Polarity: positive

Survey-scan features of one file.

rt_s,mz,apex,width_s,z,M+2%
928,223.995,5.1e1,4,-,-
928,536.516,3.6e1,6,-,-
928,604.590,3.1e1,5,-,-
928,138.978,3.0e1,5,-,-
928,648.645,2.9e1,5,-,-
928,117.964,1.9e1,6,-,-
928,539.546,1.9e1,7,-,-
928,544.508,1.0e1,7,-,-
928,554.563,3.2e1,5,-,-
928,620.618,2.8e1,3,-,-
928,633.616,1.8e1,5,-,-
928,642.575,1.1e1,4,-,-
929,284.919,3.7e1,6,-,-
929,534.516,2.9e1,4,-,-
929,526.537,2.8e1,6,-,-
929,574.537,2.5e1,6,-,-
929,621.616,2.0e1,5,-,-
929,553.553,1.9e1,5,-,-
929,586.541,1.2e1,3,-,-
929,101.013,3.0e1,4,-,-
929,240.887,8.1e0,6,-,-
930,622.612,2.7e1,6,-,-
930,509.489,1.2e1,3,-,-
930,608.619,2.9e1,4,-,-
930,666.698,2.2e1,4,-,-
930,335.316,1.9e1,4,-,-
930,563.535,1.8e1,5,-,-
930,598.612,1.7e1,4,-,-
930,113.518,1.3e1,5,-,-
931,564.557,4.1e1,9,-,-
931,496.490,2.4e1,9,-,-
931,317.278,2.0e1,3,-,-
931,273.173,1.3e1,4,-,-
931,639.667,1.1e1,4,-,-
932,140.997,6.3e1,19,-,-
932,142.992,3.2e1,12,-,-
932,100.963,1.7e1,6,-,-
932,556.566,1.2e1,3,-,-
932,145.954,3.7e1,6,-,-
932,522.507,2.8e1,5,-,-
932,664.653,2.3e1,5,-,-
932,494.460,2.1e1,3,-,-
932,224.991,1.7e1,7,-,-
932,157.083,9.1e0,4,-,-
933,138.980,2.8e1,9,-,-
933,146.980,2.7e1,5,-,-
933,644.610,2.1e1,5,-,-
933,814.202,7.6e0,4,-,-
933,510.503,3.2e1,5,-,-
933,650.655,2.2e1,5,-,-
933,532.482,1.8e1,9,-,-
933,111.918,8.8e0,4,-,-
934,634.642,2.4e1,4,-,-
934,413.293,1.3e1,5,-,-
934,273.165,1.2e1,4,-,-
934,538.535,4.1e1,7,-,-
934,453.784,3.5e1,8,-,-
934,591.575,2.9e1,3,-,-
934,623.642,1.6e1,3,-,-
934,109.517,1.3e1,4,-,-
934,612.537,9.9e0,4,-,-
935,223.992,5.1e1,4,-,-
935,566.571,4.4e1,6,-,-
935,620.610,3.2e1,6,-,-
935,101.010,3.0e1,13,-,-
935,592.590,3.8e1,4,-,-
935,602.577,2.8e1,11,-,-
935,141.956,2.4e1,4,-,-
935,103.957,1.8e1,21,-,-
935,511.506,1.5e1,9,-,-
935,523.503,1.4e1,6,-,-
935,492.436,1.2e1,5,-,-
935,170.099,9.1e0,4,-,-
936,568.578,3.2e1,5,-,-
936,241.881,1.6e1,4,-,-
936,101.508,3.1e1,14,-,-
936,638.646,3.0e1,5,-,-
936,582.588,2.9e1,4,-,-
936,512.520,2.4e1,2,-,-
936,407.323,2.1e1,4,-,-
936,337.274,1.4e1,5,-,-
936,575.391,1.2e1,5,-,-
937,339.347,5.4e1,10,-,-
937,146.984,3.2e1,18,-,-
937,520.478,2.7e1,6,-,-
937,624.638,2.5e1,3,-,-
937,567.569,2.4e1,11,-,-
937,182.189,1.5e1,4,-,-
937,590.575,3.1e1,5,-,-
937,391.286,1.4e1,3,-,-
937,661.658,1.2e1,3,-,-
937,686.660,1.2e1,7,-,-
937,583.607,1.1e1,5,-,-
938,632.609,3.1e1,4,-,-
938,629.569,1.6e1,7,-,-
938,649.618,1.6e1,4,-,-
938,245.889,3.6e1,3,-,-
938,508.485,2.4e1,13,-,-
939,664.675,2.5e1,11,-,-
939,574.542,2.5e1,7,-,-
